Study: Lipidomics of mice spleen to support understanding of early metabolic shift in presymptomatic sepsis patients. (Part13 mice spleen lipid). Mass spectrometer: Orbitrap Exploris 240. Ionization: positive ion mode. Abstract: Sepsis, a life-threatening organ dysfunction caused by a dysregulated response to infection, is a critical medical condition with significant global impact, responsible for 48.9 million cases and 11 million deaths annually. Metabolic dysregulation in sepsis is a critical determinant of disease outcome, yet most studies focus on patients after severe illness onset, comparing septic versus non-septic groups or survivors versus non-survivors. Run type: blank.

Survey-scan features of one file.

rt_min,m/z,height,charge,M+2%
16.71,897.731,1.9e5,1,-
16.71,871.715,1.8e5,1,-
16.71,892.832,1.5e5,1,-
16.71,918.848,1.4e5,1,-
16.71,944.864,1.2e5,1,-
16.71,930.848,8.9e4,-,-
16.71,624.138,6.2e4,-,-
16.71,865.797,5.5e4,-,-
16.71,703.508,5.5e4,-,-
16.71,1090.740,5.5e4,-,-
16.71,933.694,5.5e4,-,-
16.71,809.593,5.0e4,-,-
16.72,923.746,1.7e5,1,-
16.72,740.555,1.1e5,-,-
16.72,753.560,9.5e4,-,-
16.72,847.618,7.3e4,-,-
16.72,775.564,6.9e4,-,-
16.72,573.359,6.5e4,-,-
16.72,1035.681,6.3e4,-,-
16.72,1043.273,6.0e4,-,-
16.72,719.536,5.4e4,-,-
16.72,212.143,5.2e4,-,-
16.72,836.622,4.9e4,-,-
16.72,890.650,4.8e4,-,-
16.73,557.348,7.8e4,-,-
16.73,875.987,6.8e4,-,-
16.73,875.317,6.4e4,-,-
16.73,776.473,6.3e4,-,-
16.73,718.531,5.8e4,-,-
16.74,584.438,5.1e4,-,-
16.75,691.505,4.9e4,-,-
16.75,849.629,4.7e4,-,-
16.76,688.520,6.8e4,-,-
16.76,830.609,6.0e4,-,-
16.76,420.885,5.3e4,-,-
16.76,914.347,5.2e4,-,-
16.77,762.558,6.4e4,-,-
16.77,402.358,5.6e4,-,-
16.79,898.667,6.4e4,-,-
16.79,219.174,5.9e4,-,-
